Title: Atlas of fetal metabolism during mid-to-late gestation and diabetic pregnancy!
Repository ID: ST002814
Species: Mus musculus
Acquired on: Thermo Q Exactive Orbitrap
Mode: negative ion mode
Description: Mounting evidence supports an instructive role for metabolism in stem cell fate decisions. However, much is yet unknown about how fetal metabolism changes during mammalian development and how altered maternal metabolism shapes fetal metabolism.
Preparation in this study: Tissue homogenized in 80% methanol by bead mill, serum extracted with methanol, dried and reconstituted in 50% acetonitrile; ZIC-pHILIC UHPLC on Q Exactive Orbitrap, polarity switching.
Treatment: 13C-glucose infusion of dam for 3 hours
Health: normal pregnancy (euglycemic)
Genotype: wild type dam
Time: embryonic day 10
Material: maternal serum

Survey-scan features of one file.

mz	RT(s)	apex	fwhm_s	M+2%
209.0892	354	2.1e4	12	-
125.8983	354	1.7e4	28	-
185.0555	354	1.7e4	16	-
302.0538	354	1.7e4	19	-
297.1519	354	1.6e4	16	-
166.0646	354	1.3e4	28	-
470.0069	354	1.3e4	25	-
179.0547	357	4.7e5	28	-
249.0064	357	3.1e5	25	7
187.1073	357	2.7e5	25	-
105.0177	357	2.4e5	28	-
76.9685	357	1.2e5	323	-
157.0855	357	1.1e5	31	-
160.0058	357	8.9e4	41	-
140.0701	357	8.4e4	66	-
283.0773	357	2.2e4	35	-
229.0704	357	2.1e4	54	-
107.0486	357	1.9e4	57	-
304.9799	357	1.9e4	22	-
247.0925	357	1.8e4	22	-
520.0928	357	1.8e4	19	-
358.9897	357	1.7e4	19	-
145.0126	357	1.5e4	28	-
208.9918	357	1.5e4	12	-
108.0278	357	1.4e4	16	-
197.9564	357	1.4e4	41	-
137.0228	357	1.2e4	38	-
177.0391	360	1.7e5	28	18
300.0383	360	9.5e4	44	-
184.0599	360	7.2e4	164	-
178.0165	360	7.0e4	32	-
336.8971	360	6.2e4	44	-
276.9305	360	5.5e4	48	-
154.9457	360	5.4e4	51	-
333.9716	360	4.2e4	32	-
351.9817	360	4.0e4	28	-
116.0159	360	3.5e4	41	-
342.0416	360	3.5e4	19	-
155.0003	360	3.1e4	22	-
361.0727	360	2.8e4	12	-
227.0217	360	2.7e4	19	-
406.9007	360	2.7e4	48	-
343.0620	360	2.4e4	32	-
218.0294	360	2.2e4	32	-
148.0317	360	2.2e4	28	-
320.0882	360	2.1e4	25	-
179.0199	360	2.1e4	25	-
362.1347	360	1.9e4	29	-
280.0848	360	1.8e4	16	-
145.0603	360	1.8e4	22	-
281.0129	360	1.7e4	16	-
108.0489	360	1.7e4	12	-
114.0504	360	1.6e4	12	-
112.0388	360	1.2e4	26	-
170.9954	364	2.4e5	66	-
151.0596	364	1.6e5	25	12
128.0086	364	1.2e5	25	-
95.9786	364	1.1e5	356	-
153.0264	364	8.3e4	28	-
413.1349	364	4.4e4	25	-
411.0900	364	3.7e4	38	-
795.2335	364	3.7e4	25	-
285.0805	364	2.4e4	16	-
594.2081	364	2.3e4	13	-
356.0824	364	1.9e4	19	-
180.0012	364	1.8e4	13	-
163.0385	364	1.8e4	32	-
259.1175	364	1.7e4	19	-
180.0735	364	1.7e4	16	-
136.9897	364	1.7e4	32	-
275.9340	364	1.6e4	28	-
432.0074	364	1.5e4	16	-
236.0585	364	1.3e4	16	-
202.0472	367	2.8e5	25	-
305.0103	367	2.5e5	22	-
391.1530	367	2.4e5	25	-
354.0304	367	2.4e5	22	-
383.1210	367	2.0e5	19	-
312.1190	367	1.0e5	19	-
263.0987	367	7.9e4	22	-
324.0711	367	7.9e4	28	-
334.1007	367	7.1e4	22	-
242.0399	367	6.6e4	25	-
137.0346	367	6.0e4	16	-
114.0181	367	5.6e4	32	-
342.1326	367	5.2e4	32	-
212.0220	367	4.2e4	25	-
185.0260	367	3.7e4	64	-
184.9523	367	3.7e4	84	-
218.0212	367	2.9e4	25	-
405.1028	367	2.8e4	19	-
399.0950	367	2.7e4	16	-
204.0287	367	2.7e4	35	-
333.0110	367	2.5e4	16	-
209.0655	367	2.4e4	57	-
306.0098	367	2.2e4	16	-
369.1760	367	2.0e4	22	-
227.0915	367	2.0e4	50	-
170.0808	367	1.9e4	60	-
264.1080	367	1.9e4	25	-
244.1179	367	1.8e4	50	-
257.9235	367	1.8e4	41	-
247.0814	367	1.8e4	29	-
193.0192	367	1.8e4	13	-
292.0599	367	1.5e4	13	-
307.0068	367	1.4e4	13	-
335.9008	367	1.3e4	32	-
215.0912	370	3.2e5	29	-
277.0853	370	1.4e5	22	-
252.1078	370	1.3e5	22	-
362.0762	370	5.6e4	19	-
159.0759	370	4.8e4	26	-
220.0813	370	4.5e4	29	-
278.0692	370	3.2e4	22	-
251.0663	370	2.4e4	19	-
246.0972	370	2.2e4	19	-
155.0698	370	2.0e4	48	-
308.0118	370	2.0e4	19	-
174.0759	370	2.0e4	38	-
310.1285	370	1.8e4	41	-
211.0596	370	1.8e4	16	-
230.1021	373	2.3e5	19	-
229.0469	373	1.4e5	22	-
132.0286	373	9.9e4	35	-
341.1703	373	7.0e4	19	-
199.1074	373	6.0e4	22	-
120.0650	373	4.6e4	22	-
339.1909	373	3.9e4	19	-
180.5337	373	2.7e4	22	-
329.1229	373	2.3e4	51	-
363.1522	373	2.2e4	13	-
236.0228	373	2.1e4	22	-
162.0392	373	2.0e4	22	-
269.0619	373	2.0e4	32	-
361.1731	373	1.9e4	13	-
125.8984	373	1.9e4	16	-
233.0656	373	1.9e4	26	-
230.9955	373	1.8e4	35	-
183.1011	373	1.4e4	26	-
166.0600	373	1.4e4	19	-
172.9564	376	3.8e5	51	-
222.0970	376	3.2e5	23	-
101.0228	376	2.8e5	26	-
290.0871	376	2.1e5	22	-
220.1177	376	1.2e5	23	-
139.0417	376	1.1e5	32	-
138.0383	376	1.1e5	44	-
205.0703	376	8.9e4	26	-
158.1170	376	7.8e4	26	-
453.0528	376	7.0e4	26	-
99.0436	376	6.7e4	29	-
338.0025	376	4.6e4	13	-
141.0153	376	3.3e4	19	-
451.0503	376	3.2e4	26	-
452.0522	376	3.0e4	29	-
966.6768	376	2.6e4	16	-
185.0053	376	2.5e4	16	-
137.9850	376	2.3e4	48	-
174.9532	376	2.3e4	44	-
283.0674	376	1.7e4	16	-
422.0362	376	1.7e4	19	-
169.0489	376	1.6e4	13	-
160.9478	376	1.2e4	16	-
164.0372	379	2.2e5	19	-
182.9891	379	1.4e5	44	-
347.0569	379	1.0e5	16	-
184.9666	379	6.5e4	32	-
232.9234	379	3.7e4	48	-
298.9124	379	2.8e4	48	-
342.1177	379	2.6e4	23	-
384.1793	379	2.4e4	13	-
327.1582	379	2.0e4	19	-
160.0598	379	1.9e4	19	-
304.1004	379	1.4e4	13	-
237.1331	379	1.3e4	26	-
100.9840	383	2.4e5	285	-
246.0045	383	1.1e5	23	-
308.9939	383	9.2e4	23	-
195.0736	383	7.9e4	19	-
224.0551	383	6.9e4	19	-
245.1131	383	5.9e4	23	-
341.1200	383	4.1e4	13	-
175.0598	383	3.8e4	48	-
273.0156	383	3.5e4	19	-
188.9380	383	2.4e4	44	-
156.9417	383	2.3e4	29	-
177.0753	383	2.2e4	13	-
427.0316	383	2.1e4	32	-
166.9558	383	2.1e4	44	-
236.0763	383	2.0e4	16	-
74.9923	383	1.8e4	57	-
138.9859	383	1.5e4	38	-
163.0233	386	2.8e5	38	-
287.0510	386	2.1e5	19	-
334.9904	386	1.6e5	19	-
182.9550	386	1.3e5	119	-
228.0864	386	1.2e5	29	-
123.9005	386	7.3e4	85	-
103.0021	386	7.0e4	41	-
182.9790	386	4.7e4	29	-
